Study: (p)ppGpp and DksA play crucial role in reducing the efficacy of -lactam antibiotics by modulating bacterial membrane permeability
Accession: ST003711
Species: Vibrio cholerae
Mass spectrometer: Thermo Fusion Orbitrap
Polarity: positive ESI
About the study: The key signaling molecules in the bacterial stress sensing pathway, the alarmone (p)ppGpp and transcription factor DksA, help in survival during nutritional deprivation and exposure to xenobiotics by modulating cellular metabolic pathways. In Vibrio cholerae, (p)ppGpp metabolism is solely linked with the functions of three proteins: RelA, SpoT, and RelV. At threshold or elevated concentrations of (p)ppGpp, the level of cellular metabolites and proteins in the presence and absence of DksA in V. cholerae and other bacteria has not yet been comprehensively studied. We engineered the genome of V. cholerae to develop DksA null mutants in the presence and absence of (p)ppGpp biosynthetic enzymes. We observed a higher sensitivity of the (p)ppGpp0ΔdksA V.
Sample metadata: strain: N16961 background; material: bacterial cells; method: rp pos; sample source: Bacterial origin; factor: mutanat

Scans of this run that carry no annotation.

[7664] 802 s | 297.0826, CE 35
|m/e|rel. int.|
|---:|---:|
|63.9771|16|
|66.9919|16|
|73.0471|51|
|79.9928|17|
|91.0577|19|
|97.9891|18|
|150.1881|16|
|225.0437|25|
|266.9998|100|
|281.0521|72|
|283.0314|65|

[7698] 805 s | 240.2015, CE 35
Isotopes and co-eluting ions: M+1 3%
|m/e|rel. int.|
|---:|---:|
|81.9908|64|
|111.8763|95|
|146.0618|74|
|158.1364|75|
|240.2023|100|

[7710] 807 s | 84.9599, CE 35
|m/e|rel. int.|
|---:|---:|
|54.3018|100|
|58.2154|73|
|75.3287|80|
|78.3580|81|
|78.5102|90|

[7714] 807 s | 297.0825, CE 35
|m/e|rel. int.|
|---:|---:|
|73.0470|59|
|83.0859|16|
|91.0576|40|
|154.0054|16|
|207.9507|17|
|220.1134|15|
|267.0000|95|
|281.0524|48|
|283.0313|100|

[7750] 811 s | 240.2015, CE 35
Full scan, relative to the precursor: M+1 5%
|m/e|rel. int.|
|---:|---:|
|53.9039|46|
|76.0039|45|
|154.2003|40|
|176.0743|54|
|189.9342|55|
|205.0112|41|
|220.0824|42|
|234.9126|44|
|240.2020|100|

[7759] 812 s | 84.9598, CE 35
|m/e|rel. int.|
|---:|---:|
|57.1466|78|
|57.3435|100|
|63.3999|85|
|64.6277|81|
|69.3983|82|
|70.7386|92|

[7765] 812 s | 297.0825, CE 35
|m/e|rel. int.|
|---:|---:|
|73.0470|81|
|91.0576|56|
|109.9170|26|
|125.0810|20|
|225.0435|31|
|267.0004|100|
|281.0524|88|
|283.0311|100|

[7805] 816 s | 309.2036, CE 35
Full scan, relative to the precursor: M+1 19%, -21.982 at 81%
|m/e|rel. int.|
|---:|---:|
|59.0494|18|
|149.9770|25|
|149.9935|22|
|150.0025|18|
|309.2047|100|

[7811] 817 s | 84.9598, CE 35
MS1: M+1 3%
|m/e|rel. int.|
|---:|---:|
|51.1106|92|
|56.6773|90|
|64.6569|93|
|69.7755|97|
|72.7637|90|
|74.1423|91|
|77.5950|100|

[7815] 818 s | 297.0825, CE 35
|m/e|rel. int.|
|---:|---:|
|69.0419|14|
|73.0472|80|
|91.0576|40|
|196.0933|15|
|198.8386|16|
|225.0438|20|
|267.0006|84|
|281.0521|83|
|283.0311|100|

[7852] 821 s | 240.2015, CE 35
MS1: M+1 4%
|m/e|rel. int.|
|---:|---:|
|50.4386|87|
|53.3968|85|
|56.7550|76|
|63.6288|81|
|66.8743|100|
|68.1030|76|
|69.5424|72|
|96.4319|83|
|109.2999|78|
|119.2400|79|
|128.2918|82|
|165.8941|92|
|236.2061|83|
|240.2031|95|

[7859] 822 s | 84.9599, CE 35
|m/e|rel. int.|
|---:|---:|
|51.6636|73|
|51.8959|79|
|54.1269|79|
|56.9650|81|
|57.3939|81|
|61.2452|78|
|62.6998|97|
|75.6873|100|
|80.7113|100|

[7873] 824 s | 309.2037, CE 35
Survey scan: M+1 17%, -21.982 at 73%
|m/e|rel. int.|
|---:|---:|
|149.9789|18|
|149.9950|25|
|198.1193|17|
|222.0250|21|
|309.2045|100|

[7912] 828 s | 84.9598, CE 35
|m/e|rel. int.|
|---:|---:|
|54.8915|97|
|55.3596|87|
|56.5294|92|
|58.1480|91|
|63.9273|86|
|66.6328|82|
|71.9729|97|
|73.1201|100|

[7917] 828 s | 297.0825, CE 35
|m/e|rel. int.|
|---:|---:|
|58.0567|12|
|73.0470|47|
|91.0576|53|
|93.9832|15|
|225.0438|29|
|245.9077|16|
|249.9203|15|
|265.0208|17|
|266.9999|73|
|281.0525|100|
|283.0315|71|

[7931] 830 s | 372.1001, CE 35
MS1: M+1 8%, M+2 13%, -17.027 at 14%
|m/e|rel. int.|
|---:|---:|
|73.0473|100|
|74.0469|16|
|74.0504|10|
|91.0579|80|
|92.0573|11|
|92.0611|9|
|149.0452|5|
|268.0009|5|
|268.9796|13|
|269.9792|22|
|285.0109|39|
|286.0107|61|
|299.0629|5|
|300.0640|8|
|355.0716|8|
|356.0719|60|

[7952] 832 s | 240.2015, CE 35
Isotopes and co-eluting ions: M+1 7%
|m/e|rel. int.|
|---:|---:|
|51.7919|64|
|58.4264|58|
|59.2586|66|
|66.3545|68|
|73.1410|69|
|74.4105|63|
|81.4119|80|
|82.7233|62|
|88.4754|63|
|97.8228|68|
|136.7839|74|
|175.7610|84|
|240.2020|100|

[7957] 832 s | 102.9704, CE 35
|m/e|rel. int.|
|---:|---:|
|56.9651|100|
|61.0749|55|
|76.1089|53|
|84.9603|61|
|89.0932|60|

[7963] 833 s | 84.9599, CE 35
|m/e|rel. int.|
|---:|---:|
|63.3814|99|
|77.1666|100|
|79.7361|88|

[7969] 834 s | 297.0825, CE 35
|m/e|rel. int.|
|---:|---:|
|60.0837|10|
|68.0253|9|
|73.0473|52|
|91.0577|33|
|130.9899|9|
|174.1500|10|
|209.0118|12|
|216.9594|9|
|220.8749|11|
|225.0442|18|
|225.1661|10|
|267.0002|77|
|281.0526|60|
|283.0319|100|
|292.2519|12|

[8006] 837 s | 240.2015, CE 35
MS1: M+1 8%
|m/e|rel. int.|
|---:|---:|
|120.8323|73|
|128.0075|69|
|175.1226|67|
|240.2027|100|

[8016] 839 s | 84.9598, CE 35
|m/e|rel. int.|
|---:|---:|
|50.8950|99|
|57.9174|91|
|58.0652|100|
|74.0983|95|

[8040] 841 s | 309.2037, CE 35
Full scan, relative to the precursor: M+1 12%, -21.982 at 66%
|m/e|rel. int.|
|---:|---:|
|59.3740|23|
|81.8484|20|
|85.6330|22|
|89.9038|22|
|92.4275|24|
|106.2245|24|
|107.7857|23|
|113.2849|23|
|120.1885|24|
|173.5349|100|
|292.6135|23|
|309.2044|75|
